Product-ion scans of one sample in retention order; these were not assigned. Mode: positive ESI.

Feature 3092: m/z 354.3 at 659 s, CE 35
Product m/z | I
103.1 | 811
119.1 | 14
163.2 | 13
175.2 | 999
335.5 | 13
337.1 | 327

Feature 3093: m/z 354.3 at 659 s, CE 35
Product m/z | I
103.1 | 698
104.1 | 43
175.1 | 999
176.1 | 112
335.8 | 31
337.1 | 403
338.2 | 51

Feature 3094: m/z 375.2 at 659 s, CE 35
Product m/z | I
225.1 | 450
255.4 | 161
312.6 | 216
319.2 | 162
328.6 | 266
330.3 | 162
331.1 | 211
334.1 | 206
340.0 | 209
356.3 | 489
357.3 | 999
358.1 | 853
359.1 | 543
366.3 | 167

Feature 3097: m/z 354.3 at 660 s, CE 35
Product m/z | I
103.1 | 804
119.1 | 12
175.2 | 999
335.7 | 15
337.0 | 291

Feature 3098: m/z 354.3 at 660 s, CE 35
Product m/z | I
103.1 | 727
104.1 | 34
119.1 | 12
163.2 | 13
175.0 | 999
176.1 | 101
335.5 | 10
336.6 | 111
337.2 | 344
338.2 | 46

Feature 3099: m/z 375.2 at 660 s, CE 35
Product m/z | I
225.3 | 296
268.2 | 130
312.3 | 194
319.1 | 180
329.1 | 234
330.1 | 134
331.1 | 123
333.1 | 115
343.2 | 123
354.9 | 124
356.4 | 287
357.2 | 999
358.1 | 431
359.1 | 314

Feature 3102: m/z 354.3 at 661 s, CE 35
Product m/z | I
103.1 | 775
119.1 | 11
163.1 | 14
175.1 | 999
335.7 | 14
337.2 | 325

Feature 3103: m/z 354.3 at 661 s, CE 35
Product m/z | I
103.1 | 759
104.1 | 40
163.2 | 16
175.1 | 999
176.1 | 120
335.6 | 12
337.1 | 496
338.2 | 43

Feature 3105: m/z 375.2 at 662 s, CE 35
Product m/z | I
225.3 | 238
306.2 | 213
312.3 | 132
315.2 | 168
317.2 | 203
325.1 | 150
329.1 | 245
330.9 | 135
346.3 | 332
356.3 | 272
357.1 | 999
358.1 | 386
359.2 | 276
367.1 | 172

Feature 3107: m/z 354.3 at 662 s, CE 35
Product m/z | I
103.1 | 780
175.1 | 999
336.6 | 77
337.2 | 233

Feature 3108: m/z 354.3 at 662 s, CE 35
Product m/z | I
103.1 | 739
104.1 | 47
119.1 | 11
175.1 | 999
176.1 | 103
335.6 | 17
336.6 | 80
337.2 | 382
338.3 | 45

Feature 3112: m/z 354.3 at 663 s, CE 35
Product m/z | I
103.1 | 854
119.0 | 11
163.1 | 20
175.0 | 999
335.2 | 13
336.5 | 69
337.2 | 252

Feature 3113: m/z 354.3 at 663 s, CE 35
Product m/z | I
103.1 | 774
104.1 | 52
163.2 | 10
175.0 | 999
176.1 | 113
336.0 | 31
337.2 | 493
338.3 | 47

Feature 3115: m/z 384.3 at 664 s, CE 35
Product m/z | I
103.0 | 407
163.2 | 27
175.0 | 999
192.2 | 12
335.5 | 23
337.1 | 757
354.3 | 43
365.2 | 27
366.3 | 27
367.2 | 13

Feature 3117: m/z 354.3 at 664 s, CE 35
Product m/z | I
103.1 | 821
119.1 | 17
163.2 | 16
175.1 | 999
336.0 | 19
337.1 | 309

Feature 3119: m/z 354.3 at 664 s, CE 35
Product m/z | I
103.1 | 764
104.1 | 53
163.2 | 12
175.0 | 999
176.2 | 111
335.6 | 11
336.6 | 110
337.2 | 387
338.2 | 58

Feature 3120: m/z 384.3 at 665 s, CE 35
Product m/z | I
103.0 | 413
163.2 | 29
175.1 | 999
192.2 | 13
335.1 | 10
336.5 | 195
337.2 | 557
354.3 | 47
365.2 | 29
366.3 | 27

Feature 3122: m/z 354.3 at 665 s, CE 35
Product m/z | I
103.1 | 732
163.3 | 13
175.1 | 999
192.2 | 11
336.2 | 45
337.2 | 281

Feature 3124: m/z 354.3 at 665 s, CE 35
Product m/z | I
103.1 | 704
104.0 | 45
119.1 | 11
175.1 | 999
176.1 | 111
336.5 | 113
337.2 | 350
338.2 | 51

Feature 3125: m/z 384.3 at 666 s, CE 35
Product m/z | I
103.0 | 419
163.3 | 23
175.1 | 999
336.1 | 47
337.2 | 752
337.8 | 21
354.3 | 39
365.3 | 28
366.2 | 17
367.2 | 15

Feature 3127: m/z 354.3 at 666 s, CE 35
Product m/z | I
103.1 | 804
119.1 | 14
163.1 | 15
175.1 | 999
336.5 | 70
337.2 | 281

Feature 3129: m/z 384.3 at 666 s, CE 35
Product m/z | I
103.1 | 369
163.2 | 25
175.1 | 999
192.2 | 11
335.8 | 33
337.1 | 701
354.4 | 42
365.3 | 29
366.4 | 23
367.2 | 14

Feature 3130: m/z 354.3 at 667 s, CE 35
Product m/z | I
103.1 | 787
104.1 | 41
119.1 | 12
174.5 | 91
175.1 | 999
176.1 | 104
335.8 | 18
337.1 | 538
338.2 | 46

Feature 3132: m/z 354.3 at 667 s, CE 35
Product m/z | I
103.1 | 846
163.2 | 15
175.1 | 999
335.4 | 14
337.1 | 308

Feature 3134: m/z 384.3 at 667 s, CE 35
Product m/z | I
103.1 | 377
163.2 | 19
175.1 | 999
192.1 | 16
335.8 | 52
337.1 | 724
354.3 | 53
365.2 | 24
366.3 | 27
367.2 | 21

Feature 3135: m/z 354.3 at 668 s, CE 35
Product m/z | I
103.1 | 747
104.1 | 43
119.1 | 12
163.1 | 15
175.1 | 999
176.2 | 102
266.9 | 12
335.5 | 17
337.0 | 506
338.1 | 54

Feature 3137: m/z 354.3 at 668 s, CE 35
Product m/z | I
103.1 | 819
163.3 | 14
173.8 | 21
175.1 | 999
267.1 | 12
336.6 | 95
337.3 | 263

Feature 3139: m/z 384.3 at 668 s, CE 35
Product m/z | I
103.0 | 400
163.1 | 29
175.1 | 999
192.1 | 12
335.9 | 45
337.1 | 669
354.3 | 43
365.3 | 46
366.3 | 38
367.1 | 25

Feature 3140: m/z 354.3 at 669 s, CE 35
Product m/z | I
103.1 | 797
104.1 | 45
119.0 | 11
163.2 | 11
175.0 | 999
176.1 | 98
267.1 | 11
335.2 | 12
335.8 | 12
336.6 | 101
337.3 | 400
338.2 | 50

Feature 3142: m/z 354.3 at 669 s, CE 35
Product m/z | I
103.0 | 809
119.0 | 12
163.2 | 10
175.1 | 999
267.1 | 13
335.2 | 15
336.5 | 71
337.3 | 282

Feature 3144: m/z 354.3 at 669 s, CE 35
Product m/z | I
103.1 | 686
104.2 | 42
163.2 | 12
175.1 | 999
176.1 | 95
267.0 | 12
335.5 | 13
337.1 | 444
338.3 | 44

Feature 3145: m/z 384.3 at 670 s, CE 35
Product m/z | I
103.1 | 378
163.2 | 24
175.1 | 999
192.2 | 20
335.2 | 17
335.8 | 22
337.1 | 795
354.3 | 49
365.3 | 55
366.3 | 51
367.2 | 28

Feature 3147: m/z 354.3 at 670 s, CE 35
Product m/z | I
103.1 | 772
119.1 | 14
163.1 | 15
174.0 | 20
175.1 | 999
267.0 | 17
335.3 | 17
337.0 | 314

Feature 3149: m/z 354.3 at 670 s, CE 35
Product m/z | I
103.1 | 732
104.1 | 42
163.2 | 12
175.1 | 999
176.1 | 107
267.0 | 22
336.0 | 32
337.2 | 453
338.3 | 50

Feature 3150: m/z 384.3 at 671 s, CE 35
Product m/z | I
103.1 | 407
163.1 | 27
175.1 | 999
192.1 | 12
313.2 | 14
335.0 | 14
335.8 | 32
337.1 | 739
337.8 | 21
354.3 | 51
365.2 | 65
366.3 | 67
367.2 | 29

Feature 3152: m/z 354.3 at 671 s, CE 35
Product m/z | I
103.1 | 852
119.1 | 17
163.2 | 12
175.1 | 999
267.1 | 15
279.2 | 12
335.3 | 18
336.6 | 95
337.3 | 270

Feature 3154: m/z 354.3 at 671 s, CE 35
Product m/z | I
103.1 | 732
104.1 | 38
119.1 | 11
163.1 | 11
175.0 | 999
176.2 | 98
267.1 | 19
335.6 | 17
337.1 | 477
338.2 | 54

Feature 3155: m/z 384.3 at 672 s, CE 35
Product m/z | I
103.1 | 391
163.2 | 34
175.1 | 999
192.2 | 17
313.1 | 21
335.4 | 28
337.1 | 749
348.3 | 13
354.2 | 54
365.2 | 97
366.2 | 91
367.1 | 46

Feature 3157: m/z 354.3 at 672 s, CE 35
Product m/z | I
103.0 | 849
119.0 | 13
163.2 | 14
174.5 | 64
175.2 | 999
267.0 | 14
279.2 | 16
335.6 | 19
337.1 | 331

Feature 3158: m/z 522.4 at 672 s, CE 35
Product m/z | I
184.1 | 999
465.3 | 14
503.3 | 20
504.3 | 618
505.4 | 20

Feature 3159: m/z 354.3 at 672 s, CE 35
Product m/z | I
103.0 | 705
104.0 | 47
163.1 | 13
173.9 | 16
175.1 | 999
176.1 | 124
267.1 | 17
336.0 | 27
337.1 | 460
338.2 | 64

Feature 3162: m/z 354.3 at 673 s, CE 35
Product m/z | I
103.1 | 803
119.2 | 14
175.0 | 999
267.0 | 22
279.3 | 11
335.5 | 21
336.6 | 91
337.3 | 231

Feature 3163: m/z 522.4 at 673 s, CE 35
Product m/z | I
184.0 | 999
503.3 | 19
504.3 | 737
505.3 | 27

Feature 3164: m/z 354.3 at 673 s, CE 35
Product m/z | I
103.1 | 724
104.1 | 44
119.1 | 12
163.2 | 12
175.1 | 999
176.1 | 101
267.0 | 21
335.6 | 19
337.1 | 415
338.2 | 56

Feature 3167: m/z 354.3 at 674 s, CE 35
Product m/z | I
103.1 | 794
119.1 | 12
163.2 | 12
173.6 | 15
175.1 | 999
267.0 | 18
335.4 | 25
336.6 | 68
337.2 | 272

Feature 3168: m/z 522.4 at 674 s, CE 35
Product m/z | I
184.1 | 999
503.4 | 15
504.4 | 685
505.3 | 29

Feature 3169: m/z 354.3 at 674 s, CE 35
Product m/z | I
103.1 | 808
104.1 | 42
119.1 | 10
163.1 | 12
173.6 | 13
175.0 | 999
176.1 | 117
267.0 | 35
336.0 | 24
337.1 | 496
338.2 | 58

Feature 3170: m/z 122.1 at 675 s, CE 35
Product m/z | I
81.5 | 72
93.0 | 22
94.1 | 35
95.2 | 19
101.2 | 23
102.0 | 654
104.1 | 999
105.0 | 17

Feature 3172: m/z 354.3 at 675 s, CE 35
Product m/z | I
103.1 | 812
119.1 | 12
163.2 | 11
175.1 | 999
267.1 | 18
279.2 | 15
335.4 | 20
336.5 | 87
337.2 | 241

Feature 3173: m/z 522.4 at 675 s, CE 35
Product m/z | I
184.1 | 999
504.4 | 769
505.3 | 26

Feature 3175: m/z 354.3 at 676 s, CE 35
Product m/z | I
103.1 | 714
104.1 | 38
119.0 | 12
163.2 | 13
175.2 | 999
176.2 | 102
267.0 | 27
313.8 | 10
336.1 | 52
337.2 | 441
338.2 | 49

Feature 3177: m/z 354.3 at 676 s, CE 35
Product m/z | I
103.1 | 781
119.1 | 10
163.2 | 17
173.6 | 11
175.1 | 999
267.1 | 18
279.2 | 17
335.3 | 26
336.5 | 80
337.2 | 254

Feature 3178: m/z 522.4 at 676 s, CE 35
Product m/z | I
184.0 | 999
185.0 | 13
476.0 | 10
503.3 | 21
504.3 | 730
505.3 | 58

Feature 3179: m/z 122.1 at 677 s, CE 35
Product m/z | I
81.5 | 121
93.1 | 26
94.1 | 43
95.1 | 24
101.3 | 44
102.0 | 999
104.1 | 940
105.1 | 21

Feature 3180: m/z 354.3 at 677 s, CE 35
Product m/z | I
103.1 | 776
104.1 | 43
119.1 | 10
163.1 | 12
175.1 | 999
176.1 | 111
267.0 | 38
335.6 | 20
337.1 | 479
338.1 | 65

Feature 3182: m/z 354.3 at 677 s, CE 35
Product m/z | I
103.1 | 834
163.2 | 16
173.5 | 11
175.1 | 999
267.0 | 32
279.2 | 18
335.3 | 27
336.5 | 93
337.2 | 244

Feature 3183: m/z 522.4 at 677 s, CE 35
Product m/z | I
184.1 | 999
475.1 | 10
477.1 | 10
503.4 | 20
504.4 | 768
505.3 | 45

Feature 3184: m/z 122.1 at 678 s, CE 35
Product m/z | I
79.1 | 10
81.5 | 131
93.1 | 18
94.1 | 38
95.1 | 18
102.0 | 999
104.0 | 754
105.2 | 10

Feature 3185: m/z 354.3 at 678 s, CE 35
Product m/z | I
103.1 | 762
104.1 | 39
119.1 | 13
163.2 | 13
175.0 | 999
176.1 | 108
267.0 | 33
335.6 | 19
336.6 | 94
337.3 | 432
338.2 | 50

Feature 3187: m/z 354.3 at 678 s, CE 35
Product m/z | I
103.1 | 815
119.1 | 14
163.2 | 10
175.0 | 999
267.0 | 30
279.3 | 14
335.4 | 26
336.5 | 79
337.3 | 253

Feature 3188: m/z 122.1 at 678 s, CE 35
Product m/z | I
81.5 | 60
93.1 | 29
94.0 | 39
95.0 | 20
101.1 | 17
102.1 | 498
104.1 | 999
105.1 | 16

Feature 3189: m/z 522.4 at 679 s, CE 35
Product m/z | I
184.1 | 999
476.1 | 14
477.2 | 16
479.2 | 12
503.3 | 40
504.4 | 898
505.3 | 52

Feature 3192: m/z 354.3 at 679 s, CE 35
Product m/z | I
103.1 | 796
119.1 | 11
163.2 | 12
175.2 | 999
267.1 | 34
279.3 | 16
335.5 | 31
337.0 | 332

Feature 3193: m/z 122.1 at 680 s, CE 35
Product m/z | I
81.5 | 120
93.1 | 19
94.0 | 38
95.1 | 20
101.5 | 33
102.1 | 999
104.1 | 858
105.1 | 23

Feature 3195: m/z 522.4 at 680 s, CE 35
Product m/z | I
184.0 | 645
477.1 | 10
479.2 | 10
503.5 | 44
504.3 | 999
505.3 | 55

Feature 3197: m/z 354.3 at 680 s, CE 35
Product m/z | I
103.0 | 759
119.1 | 12
163.2 | 18
173.8 | 13
175.1 | 999
267.1 | 35
279.3 | 17
335.3 | 21
337.1 | 336

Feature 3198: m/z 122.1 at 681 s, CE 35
Product m/z | I
79.0 | 12
81.4 | 104
93.0 | 21
94.0 | 31
95.0 | 20
102.0 | 971
104.0 | 999
105.0 | 19

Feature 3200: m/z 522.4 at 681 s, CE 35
Product m/z | I
184.1 | 473
503.4 | 28
504.4 | 999
505.3 | 77
506.2 | 11

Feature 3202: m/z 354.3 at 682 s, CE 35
Product m/z | I
103.0 | 742
175.1 | 999
267.2 | 33
335.3 | 37
336.5 | 93
337.3 | 292

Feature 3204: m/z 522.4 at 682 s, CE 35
Product m/z | I
184.0 | 406
503.4 | 21
504.4 | 999
505.3 | 44

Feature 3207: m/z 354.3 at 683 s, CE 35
Product m/z | I
103.1 | 829
119.1 | 13
163.2 | 10
175.0 | 999
267.1 | 41
279.3 | 20
335.4 | 30
336.5 | 70
337.3 | 287

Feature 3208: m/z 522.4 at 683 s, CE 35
Product m/z | I
184.1 | 341
504.3 | 999
505.3 | 61

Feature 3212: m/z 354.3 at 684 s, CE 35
Product m/z | I
103.0 | 814
119.2 | 12
163.1 | 11
175.1 | 999
267.0 | 42
279.3 | 17
335.3 | 24
337.0 | 354

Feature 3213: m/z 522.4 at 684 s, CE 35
Product m/z | I
184.1 | 333
504.3 | 999
505.3 | 78

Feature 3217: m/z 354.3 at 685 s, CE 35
Product m/z | I
103.0 | 828
119.1 | 12
163.2 | 14
173.8 | 17
175.0 | 999
267.0 | 39
279.3 | 25
335.5 | 29
337.1 | 365

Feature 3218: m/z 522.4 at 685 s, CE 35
Product m/z | I
184.1 | 301
503.5 | 16
504.3 | 999
505.3 | 36

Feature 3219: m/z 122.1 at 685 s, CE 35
Product m/z | I
81.5 | 112
93.0 | 20
94.0 | 34
95.1 | 18
102.0 | 999
104.1 | 931
105.1 | 19
112.1 | 10

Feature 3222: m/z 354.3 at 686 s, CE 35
Product m/z | I
103.1 | 795
119.0 | 14
163.2 | 14
175.0 | 999
267.1 | 37
279.3 | 15
335.3 | 26
336.6 | 113
337.3 | 245

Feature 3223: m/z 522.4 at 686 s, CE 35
Product m/z | I
184.1 | 300
503.5 | 18
504.3 | 999
505.3 | 54

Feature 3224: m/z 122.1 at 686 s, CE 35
Product m/z | I
81.4 | 118
93.1 | 22
94.1 | 38
95.2 | 18
101.1 | 28
102.0 | 999
104.0 | 959
105.0 | 16

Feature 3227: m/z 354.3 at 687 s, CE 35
Product m/z | I
103.1 | 771
119.1 | 11
163.2 | 15
175.2 | 999
267.0 | 36
279.2 | 13
335.4 | 23
336.6 | 88
337.3 | 263

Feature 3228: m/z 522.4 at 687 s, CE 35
Product m/z | I
184.1 | 275
503.5 | 17
504.3 | 999
505.3 | 69

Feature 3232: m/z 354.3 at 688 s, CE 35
Product m/z | I
103.1 | 743
119.0 | 12
163.2 | 14
175.1 | 999
267.0 | 49
279.3 | 22
335.3 | 29
336.5 | 96
337.2 | 261

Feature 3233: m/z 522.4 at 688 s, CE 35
Product m/z | I
184.1 | 275
503.5 | 21
504.4 | 999
505.3 | 67

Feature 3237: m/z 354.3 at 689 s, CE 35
Product m/z | I
103.0 | 797
119.0 | 12
163.2 | 15
175.1 | 999
267.0 | 49
279.3 | 17
335.3 | 32
336.6 | 103
337.2 | 217
338.4 | 14

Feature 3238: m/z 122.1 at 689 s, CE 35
Product m/z | I
81.5 | 89
93.2 | 19
94.1 | 33
95.1 | 15
102.0 | 859
104.1 | 999
105.1 | 20

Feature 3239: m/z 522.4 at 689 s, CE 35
Product m/z | I
184.1 | 288
503.5 | 37
504.3 | 999
505.2 | 46

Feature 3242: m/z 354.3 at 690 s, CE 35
Product m/z | I
103.1 | 740
119.1 | 13
163.1 | 11
175.1 | 999
267.0 | 63
279.3 | 24
335.5 | 37
336.5 | 102
337.2 | 243
338.3 | 15

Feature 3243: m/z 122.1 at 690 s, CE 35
Product m/z | I
81.5 | 105
93.1 | 12
94.0 | 23
95.1 | 20
101.2 | 26
102.0 | 999
104.0 | 755
105.1 | 12

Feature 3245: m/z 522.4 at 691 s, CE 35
Product m/z | I
184.1 | 320
467.2 | 12
475.2 | 11
476.1 | 15
503.4 | 33
504.3 | 999
505.0 | 70

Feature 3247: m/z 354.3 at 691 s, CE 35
Product m/z | I
103.0 | 846
119.1 | 11
163.1 | 17
175.0 | 999
267.0 | 51
279.3 | 25
335.4 | 35
336.5 | 92
337.3 | 292
338.3 | 11
